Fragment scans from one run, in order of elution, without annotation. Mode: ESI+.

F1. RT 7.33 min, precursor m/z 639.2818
strong (>30%): 595.2531 636.4423 639.2825
medium (5-30%): 165.0539 185.1287 255.0811 361.2342 393.1656 411.1003 463.2074 475.2185 477.1889 478.1909 551.2394 565.2444 624.2513 635.4436 637.2766

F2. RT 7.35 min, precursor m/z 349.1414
strong (>30%): 349.1407
medium (5-30%): 85.0946 89.0578 124.0842 133.0877 155.0078 197.1142 280.0765 281.1295 291.1990 310.1004 314.1269 321.0748 325.1031 326.1505 327.1136 347.1530
weak (<5%): 241.0931

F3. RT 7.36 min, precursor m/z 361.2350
strong (>30%): 361.2354
medium (5-30%): 359.1116
weak (<5%): 119.0888 168.8676 181.0767 191.1013 203.1757 229.0489 232.1067 258.0824 277.1965 293.0765 295.0815 296.0750 303.1874 328.0891 339.2263 359.2209

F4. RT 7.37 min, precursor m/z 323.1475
strong (>30%): 323.1471
medium (5-30%): 85.0691 161.0563 217.0554 241.0446 271.0872 272.0773 281.0776 282.0822 299.0833 300.0925 321.1408
weak (<5%): 84.9656 135.1208 146.0978 218.0194 227.0692 307.2319

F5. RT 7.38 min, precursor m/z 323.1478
strong (>30%): 281.0772 323.1467
medium (5-30%): 115.0529 151.0917 241.0479 282.0786 299.0932 321.2357
weak (<5%): 145.1016 165.0711 168.0505 191.0370 233.0526 239.0787 243.1036 255.0679 258.1974 321.1596

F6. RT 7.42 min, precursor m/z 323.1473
strong (>30%): 323.1484
medium (5-30%): 105.0700 224.9053 227.0793 255.0631 269.1529 275.2066 281.0777 297.1206 299.0927 302.0972
weak (<5%): 117.0757 159.1142 161.0925 178.9835 279.0568 297.0836 307.1000

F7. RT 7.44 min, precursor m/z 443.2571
strong (>30%): 98.9843 119.0879 123.0887 155.0101 183.0456 219.0110 261.2201 262.2314 411.0724 441.2618
medium (5-30%): 259.0932 297.0074 366.0964 389.1228 403.2029 437.1960 441.2074 441.3309

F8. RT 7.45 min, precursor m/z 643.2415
strong (>30%): 569.2047 570.2085 643.2408
medium (5-30%): 425.1609 439.1411 441.1938 442.1919 453.1559 467.1727 468.1764 469.1774 481.1546 496.1780 541.2086 542.2106 543.2127 571.2076 597.2012

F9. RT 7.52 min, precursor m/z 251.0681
strong (>30%): 251.0710
medium (5-30%): 81.0714 90.9777 135.1151 149.0965 154.9366 164.9589 166.0981 190.0584 209.1354 227.0412 234.1544 247.9084
weak (<5%): 93.0633 125.0973

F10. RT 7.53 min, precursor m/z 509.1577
strong (>30%): 195.0043 251.0700 281.0796 507.2680
medium (5-30%): 176.9929 184.0738 229.0807 265.0831 270.0381 282.0807 299.0873 303.0520 313.2710 314.2783 319.1984 349.1768 359.0753 415.2167

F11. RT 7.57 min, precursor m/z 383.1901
strong (>30%): 175.1198 257.0836 313.1504 383.1876
medium (5-30%): 173.1085 184.1087 209.0810 245.1198 259.1018 271.0974 271.1267 274.0930 302.0374 361.2067 361.7023 368.0792 371.0969 381.2174

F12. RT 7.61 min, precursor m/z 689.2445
strong (>30%): 643.2045 644.2057 645.2062
medium (5-30%): 428.1827 455.1690 456.1777 483.1674 484.1691 527.1547 537.1754 539.1922 602.2376 603.2408 615.2083 616.2142 617.2075 646.2061 689.2468

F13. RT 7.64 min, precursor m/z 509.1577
strong (>30%): 251.0709 265.0839 281.0788 299.0860
medium (5-30%): 266.0867 269.0821 289.1094 339.2860 371.1056 374.1638 374.6726 506.2321
weak (<5%): 122.1045 227.0560 264.1094 282.0623 360.0834 392.1159

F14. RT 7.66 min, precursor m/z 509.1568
strong (>30%): 251.0671 265.0844 281.0771 299.0847
medium (5-30%): 203.1814 229.0892 233.1543 267.0945 274.0890 283.1074 335.1203 339.2880 359.0722 389.2049 401.3228 506.2546 506.3478 507.3376

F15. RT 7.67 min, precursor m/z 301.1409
strong (>30%): 175.0372 301.1386
medium (5-30%): 98.0459 135.0820 139.0673 163.0742 189.1118 202.8750 229.0876 232.1069 243.1051 245.2293 248.1731 250.0801 273.0687 297.1001 299.1757 299.2200

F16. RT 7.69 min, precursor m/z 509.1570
strong (>30%): 251.0665 281.0789
medium (5-30%): 126.1004 183.1126 252.0722 265.0535 265.0791 269.0796 282.0804 299.0885 313.2715 502.2555 507.3080 507.3528
weak (<5%): 205.1980 259.1096 285.1133 344.7489

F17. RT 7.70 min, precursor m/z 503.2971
strong (>30%): 503.2984
medium (5-30%): 235.1317 255.1765 259.0972 265.0939 291.1518 401.1240 450.2339 462.1512 501.3533
weak (<5%): 121.0619 143.0843 195.0599 268.0999 320.0961 390.8499 398.9873 501.2561

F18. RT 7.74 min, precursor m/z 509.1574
strong (>30%): 251.0673 281.0787 282.0831 299.0882
medium (5-30%): 104.1083 109.1034 184.0722 229.0836 251.0373 252.0743 265.0846 267.0968 273.1124 369.1866 507.1741 507.2036 507.3419 507.3724

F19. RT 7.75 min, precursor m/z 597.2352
strong (>30%): 597.2369
medium (5-30%): 123.0421 208.1055 352.1718 436.2295 447.1750 447.2084 450.2039 452.2229 463.2047 464.1956 465.1866 476.2237 507.2415 525.2477 526.2572 553.2494 594.2800

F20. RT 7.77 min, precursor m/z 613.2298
strong (>30%): 539.1928 585.2344 586.2355 613.2277
medium (5-30%): 399.1435 400.1482 441.1572 442.1622 443.1676 456.1827 467.1307 481.1451 496.1704 509.1464 510.1522 540.1948 541.1915 587.2305

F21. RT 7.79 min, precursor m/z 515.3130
strong (>30%): 515.3159
medium (5-30%): 161.0972 189.0526 204.9338 212.0979 229.0840 247.0606 259.1078 262.1748 303.1674 328.9127 395.1163 513.2596
weak (<5%): 174.1015 223.1493 249.0202 274.9383 403.1119

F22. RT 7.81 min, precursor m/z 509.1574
strong (>30%): 251.0656 265.0853 281.0781 339.2888
medium (5-30%): 97.0991 173.0174 239.2351 252.0730 266.0806 267.0995 282.0841 299.0932 313.2705 322.0912 340.2917 371.1048 475.2909 507.1666

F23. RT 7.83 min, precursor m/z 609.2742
strong (>30%): 349.1424 607.2563 609.2734
medium (5-30%): 212.0804 292.9891 369.1000 375.1078 431.1850 450.1968 459.2150 478.1516 492.2137 549.2535 565.2388 566.2508 585.2258 592.2568 607.3306

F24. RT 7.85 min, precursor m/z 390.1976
strong (>30%): 175.1165 347.2624 349.1408 390.1969
medium (5-30%): 87.0802 151.0748 163.0763 165.0519 167.1438 229.0801 235.1149 285.0674 313.0710 327.1485 342.0815 356.0919 359.0907 368.6989

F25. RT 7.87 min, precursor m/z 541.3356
strong (>30%): 541.3377
medium (5-30%): 281.0793 282.0797 299.0915
weak (<5%): 97.0686 167.0378 175.0383 297.1339 311.1765 333.2425 335.0791 349.0605 359.0869 527.3833 536.2173 538.3087 539.3232 539.3618

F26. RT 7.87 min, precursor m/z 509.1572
strong (>30%): 251.0691 281.0805 299.0877
medium (5-30%): 214.0892 252.0795 259.0971 265.0807 266.0963 269.0840 282.0933 288.0765 290.1430 322.0950 339.2896 393.6909 401.1236 402.1072 507.2789

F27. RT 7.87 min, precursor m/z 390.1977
strong (>30%): 175.1184 347.2651 349.1450 390.1956
medium (5-30%): 85.0639 130.1015 135.0775 211.0805 223.0888 223.1673 279.1528 303.7940 317.1326 349.2770 356.0887 359.0750 368.2048 369.1142

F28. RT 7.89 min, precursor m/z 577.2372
strong (>30%): 243.1721 349.1424 350.1437 577.2377
medium (5-30%): 81.0303 145.0513 173.1382 229.0886 301.1768 310.1514 319.1633 345.2443 346.2524 347.2434 412.1538 536.9216 575.2064 575.2501

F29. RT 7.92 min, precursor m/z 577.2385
strong (>30%): 349.1446 577.2391
medium (5-30%): 151.1088 243.1683 251.0652 269.1766 271.0706 319.2314 323.1951 345.0922 346.2391 350.1468 375.1222 412.0729 441.1110 530.1966 537.2448 538.2488

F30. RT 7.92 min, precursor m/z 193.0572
strong (>30%): 130.0743 134.0180 135.0466 140.0319 152.0299 155.0877 161.0355 165.9787 170.0430 175.0778 178.0639 179.0473 182.0494
medium (5-30%): 141.0657 143.0251 147.0671 148.0537 153.0213

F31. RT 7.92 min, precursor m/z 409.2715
strong (>30%): 257.1524 409.2733
medium (5-30%): 95.0837 199.0688 219.0871 230.0975 243.1730 260.2094 278.0551 284.0401 305.1430 349.1454 371.6828 383.1078 398.1195 401.1818 405.1244 406.1215

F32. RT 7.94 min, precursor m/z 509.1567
strong (>30%): 251.0646 281.0786
medium (5-30%): 174.0770 182.0312 248.0675 251.0914 265.0789 269.0822 280.1305 282.0878 299.0840 371.1081 383.1873 455.2319 466.3455 507.1787 507.2509 507.3135

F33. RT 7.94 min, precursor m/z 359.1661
strong (>30%): 359.1660
medium (5-30%): 163.0740 241.1523 275.0869 326.0880 327.6755 357.2662
weak (<5%): 117.9938 122.0340 130.0864 193.1186 244.0309 247.2436 248.9211 259.1040 265.2505 289.1076 328.6710

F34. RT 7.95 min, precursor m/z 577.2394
strong (>30%): 349.1421 577.2426
medium (5-30%): 243.1658 345.2417 346.2437 350.1466 537.2440
weak (<5%): 163.1556 291.2266 319.2302 320.2292 374.0665 401.1177 423.0995 441.1263 495.1620 507.2024 538.2386

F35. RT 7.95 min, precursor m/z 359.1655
strong (>30%): 359.1651
medium (5-30%): 102.0593 125.0655 136.9575 156.9636 165.0649 188.0921 196.0865 218.9623 241.1469 271.0764 295.0030 328.2881 357.2679
weak (<5%): 109.1029 293.0841 299.0762 322.0776

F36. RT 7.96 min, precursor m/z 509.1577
strong (>30%): 251.0681 281.0790
medium (5-30%): 229.0825 239.1123 265.0848 269.0793 280.1292 282.0859 299.0876 339.2968 341.1072 372.1855 383.1715 393.1146 393.1771 394.7215 455.2260 507.3148

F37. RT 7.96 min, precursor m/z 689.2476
strong (>30%): 483.1650 689.2457
medium (5-30%): 383.2141 429.1927 472.1790 499.1609 511.1842 529.2315 531.2391 558.1844 558.2496 559.2218 602.2463 615.1990 643.1844 661.2431 687.3052 687.3794

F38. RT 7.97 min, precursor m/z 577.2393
strong (>30%): 577.2407
medium (5-30%): 107.0847 346.2399 349.1404 537.2490 538.2635
weak (<5%): 243.0988 265.0931 323.1432 345.2510 350.1393 351.1512 441.1058 507.2593 547.2031 548.1818 575.3022 575.3683

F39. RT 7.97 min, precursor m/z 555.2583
strong (>30%): 165.0549 265.0697 403.1380 404.1385
medium (5-30%): 95.0822 135.1185 166.0588 167.0678 209.0751 235.0234 277.1149 345.0635 389.1302 446.1533 552.3212 552.3569 553.2614 555.2515

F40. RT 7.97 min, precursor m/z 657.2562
strong (>30%): 655.3091 657.2551
medium (5-30%): 225.1354 230.0955 267.1473 419.1820 448.1875 479.2054 495.2452 521.2211 535.2271 567.2618 593.2719 595.2510 595.2893 596.2512 622.2869 654.3478

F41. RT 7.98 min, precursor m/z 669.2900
strong (>30%): 243.1683 345.2411 411.1017 430.2098 591.2255 623.2460 624.2549 669.2970
medium (5-30%): 83.0846 186.0542 229.0910 395.1165 412.2100 503.2396 547.2004 592.2356 637.2564 651.2712

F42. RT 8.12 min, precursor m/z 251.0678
strong (>30%): 251.0646
medium (5-30%): 83.0818 85.0628 91.0532 109.0936 111.0435 118.9217 121.0308 123.0404 133.0216 152.0870 166.0885 167.0336 178.9586 182.9758 195.0581 215.0614 246.1085

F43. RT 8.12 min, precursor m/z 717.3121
strong (>30%): 717.3160
medium (5-30%): 409.1989 423.2164 424.2236 437.2250 497.2530 498.2574 553.2059 555.2559 556.2621 581.2761 582.2346 598.2794 625.2610 653.2569 699.3017 700.3087 701.3109

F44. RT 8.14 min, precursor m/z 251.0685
strong (>30%): 251.0674
medium (5-30%): 81.0680 107.0508 111.0447 118.9230 129.0692 136.9309 147.1182 151.0770 154.9429 157.0183 163.1502 172.9491 172.9882 178.0026 193.0849 200.9834 238.9956

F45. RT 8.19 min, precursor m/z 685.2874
strong (>30%): 591.2620 685.2906
medium (5-30%): 433.2102 464.2162 493.2224 503.2065 516.2139 517.2194 535.2321 545.2563 573.2616 574.2569 579.2260 592.2670 593.2596 611.2545 623.2840 624.2925

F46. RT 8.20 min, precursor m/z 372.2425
strong (>30%): 370.3677 372.2422
medium (5-30%): 95.0881 107.0873 121.0994 131.0027 133.0984 142.1606 143.1613 182.9868 196.1161 205.1177 229.0811 261.2124 265.1756 317.1762 335.2535 370.2828

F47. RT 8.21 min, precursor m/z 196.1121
strong (>30%): 152.0320 155.0862 161.0374 170.0407 182.0526
medium (5-30%): 119.0638 127.0554 134.0167 136.0485 137.1384 143.0258 146.0583 149.0173 155.0552 167.0163 168.8949 179.0419 191.0584

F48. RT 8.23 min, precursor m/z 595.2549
strong (>30%): 551.2659 552.2654 595.2538
medium (5-30%): 419.1927 421.2372 433.1676 433.1912 440.1062 448.1858 449.1996 450.1990 460.2202 461.1989 462.2031 463.2032 476.2140 533.2429 593.2339

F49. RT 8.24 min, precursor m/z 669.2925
strong (>30%): 503.2451 518.1965 547.2370 591.2243 592.2286 623.2477 624.2522 669.2922
medium (5-30%): 345.2406 445.1996 460.2201 473.2293 504.2495 517.2258 519.2087 529.2252 548.2330 595.2548

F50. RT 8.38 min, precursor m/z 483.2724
strong (>30%): 483.2736
medium (5-30%): 95.0839 244.1033 252.0723 259.0993 319.2228 481.2314 481.3230
weak (<5%): 81.0295 163.1249 255.0605 257.0827 265.0828 320.2205 365.1743 370.8681 441.1171 444.6913

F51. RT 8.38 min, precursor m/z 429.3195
strong (>30%): 152.1072 315.1699 361.0606 429.3196
medium (5-30%): 97.1056 109.1050 150.0975 151.0781 159.0309 177.0505 229.0882 257.0660 328.1666 368.1762 379.0686 409.1246 427.2288 427.2784

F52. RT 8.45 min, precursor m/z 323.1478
strong (>30%): 281.0792 323.1497
medium (5-30%): 95.0852 183.0887 229.0812 244.0345 271.0977 282.0870 293.1812 297.1119 311.1362 321.1436 321.2415
weak (<5%): 206.0593 223.0764 291.2303 293.0835 301.0678

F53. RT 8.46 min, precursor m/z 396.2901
strong (>30%): 121.0635 138.0897 396.2945
medium (5-30%): 83.0865 107.0834 135.1159 136.0787 215.1972 220.1335 234.1538 262.1820 272.0714 293.1058 300.1989 302.2202 331.0517 366.0282 386.1393

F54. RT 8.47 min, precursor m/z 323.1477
strong (>30%): 323.1474
medium (5-30%): 127.0660 133.0865 171.0009 175.1552 200.0866 201.0551 237.0819 237.1092 241.0476 253.0907 271.0970 281.0765 282.0852 295.1342 305.6978 306.2669 321.2457

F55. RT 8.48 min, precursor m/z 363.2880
strong (>30%): 363.2858
medium (5-30%): 97.0650 111.0798 120.0842 128.9452 147.9781 193.0796 237.1073 242.0661 244.0451 267.0321 303.0475 304.0544 320.2370 328.1735 338.2031 361.2304 361.2970

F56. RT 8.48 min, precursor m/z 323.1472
strong (>30%): 281.0792 323.1472
medium (5-30%): 109.0995 131.0580 143.0253 154.1294 183.0758 187.0719 213.0734 217.0494 239.0694 241.0520 253.0870 255.0634 271.1022 297.1076 299.0883 321.1697

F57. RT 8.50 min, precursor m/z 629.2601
strong (>30%): 629.2626
medium (5-30%): 238.1138 265.1255 275.1546 323.1493 403.1907 438.2417 454.2596 466.2252 482.2300 498.2533 525.2455 540.2192 570.2154 585.2652 587.2687 611.4567 627.2455

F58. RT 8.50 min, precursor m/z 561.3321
strong (>30%): 561.3332
weak (<5%): 182.0271 229.0871 231.0320 260.1010 301.1138 301.2226 305.2494 306.1826 310.1754 335.3065 337.1654 339.0573 375.2076 406.1246 431.2708 453.2368 487.2732

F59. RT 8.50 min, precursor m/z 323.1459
strong (>30%): 281.0792 323.1455
medium (5-30%): 127.1135 163.1531 165.0695 183.0695 190.0851 209.0581 229.1112 239.0641 263.0605 271.1532 282.0828 287.1984 297.1104 299.1056 311.6888 321.2008

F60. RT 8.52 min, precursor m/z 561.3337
strong (>30%): 561.3345
medium (5-30%): 97.1050 133.0992 177.0526 225.1000 261.9768 298.1654 311.3282 321.1436 321.2311 335.2892 373.1601 389.1968 397.0849 477.2153 493.2837 526.2813 543.2192

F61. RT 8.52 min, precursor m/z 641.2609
strong (>30%): 641.2573
medium (5-30%): 264.1230 354.1917 408.1712 411.1024 419.1251 420.1417 447.1709 447.2153 498.2139 551.2029 569.2454 571.2519 599.2573 600.2578 601.2477 608.2517 639.2607

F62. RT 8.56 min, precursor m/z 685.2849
strong (>30%): 685.2838
medium (5-30%): 237.1299 422.2015 435.2099 436.2166 437.2267 451.2049 453.2315 462.2039 465.2299 482.2323 498.2247 509.2142 541.2403 569.2383 579.2260 597.2234 626.2713

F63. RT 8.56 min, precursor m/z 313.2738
strong (>30%): 313.2761
medium (5-30%): 81.0690 84.9591 98.0662 109.1050 119.0154 121.0980 123.0438 189.0535 225.1121 243.0608 245.0925 257.0781 257.2463 270.0845 291.0172 293.2521 298.0868

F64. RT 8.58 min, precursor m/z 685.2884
strong (>30%): 591.2242 637.2604 683.3072 685.2947
medium (5-30%): 335.2583 361.1842 435.1967 436.2213 437.2359 460.2215 475.2553 482.2270 501.2279 503.2516 519.2342 547.2220 569.2383 592.2286

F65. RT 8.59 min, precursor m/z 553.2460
strong (>30%): 553.2465
medium (5-30%): 255.0701 329.2441 377.1740 394.2084 407.2180 419.0973 419.1497 420.1386 424.1863 433.2039 437.2081 438.1977 438.2358 438.7526 465.2512 525.2515 526.2527

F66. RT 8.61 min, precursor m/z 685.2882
strong (>30%): 685.2883
medium (5-30%): 242.1470 408.1659 449.2095 455.2084 465.2282 509.2145 517.2122 519.1961 535.2358 541.2440 547.2385 569.2398 591.2214 597.2161 637.2637 683.3069
weak (<5%): 504.7633

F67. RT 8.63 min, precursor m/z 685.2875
strong (>30%): 685.2910
medium (5-30%): 509.2146 537.2195 569.2404 597.2321
weak (<5%): 251.1500 381.2052 421.2095 437.2346 454.2400 466.2345 481.1937 495.1909 504.7697 510.2246 534.2192 541.2223 579.2225

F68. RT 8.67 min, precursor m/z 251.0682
strong (>30%): 251.0706
medium (5-30%): 83.0359 98.9748 101.0655 109.1038 123.0820 132.0455 132.0628 133.0355 135.1152 150.9520 153.0208 193.0826 195.0676 209.0777 216.0851 229.0824 240.1604

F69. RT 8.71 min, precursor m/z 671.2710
strong (>30%): 597.2343 598.2349 671.2733
medium (5-30%): 334.2401 426.1603 441.1909 454.1523 467.1680 468.1772 469.1804 481.1515 482.1559 496.1747 569.2374 570.2364 599.2359 668.4880 669.4907

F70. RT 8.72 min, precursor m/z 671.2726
strong (>30%): 467.1732 597.2318 598.2332 668.4909 671.2705
medium (5-30%): 334.2393 415.2053 441.1957 442.1956 453.1574 468.1776 469.1892 481.1524 496.1660 497.1751 569.2411 599.2333 669.4960

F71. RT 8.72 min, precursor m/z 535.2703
strong (>30%): 281.0782 532.3932 535.2671
medium (5-30%): 123.0780 164.9640 171.0335 175.0645 189.0572 229.0875 267.1194 299.0847 386.2043 401.1262 401.1510 402.1281 469.4147 477.2503 505.4468

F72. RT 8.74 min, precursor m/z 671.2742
strong (>30%): 334.2371 415.2107 668.4874 669.4973 671.2704
medium (5-30%): 278.0692 335.2484 345.2348 497.1725 498.2240 569.2268 597.2417 598.2371 599.2355 631.2888 667.3188 668.3264 669.3336

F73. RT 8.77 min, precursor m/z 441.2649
strong (>30%): 183.0426 313.2746 441.2643
medium (5-30%): 98.9845 127.0151 137.0556 155.0098 184.0452 201.0513 273.0773 314.2803 319.1940 337.2074 393.2304 421.2714 439.2485
weak (<5%): 223.0923 338.2094

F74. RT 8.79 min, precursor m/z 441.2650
strong (>30%): 183.0417 313.2754 441.2647
medium (5-30%): 98.9845 127.0149 155.0100 184.0436 201.0512 223.0946 273.0764 314.2816 337.2065 421.2767
weak (<5%): 81.0699 124.0495 137.0574 319.1967 393.2311

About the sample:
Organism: Citrus sinensis
Instrument: maXis 4G
Preparation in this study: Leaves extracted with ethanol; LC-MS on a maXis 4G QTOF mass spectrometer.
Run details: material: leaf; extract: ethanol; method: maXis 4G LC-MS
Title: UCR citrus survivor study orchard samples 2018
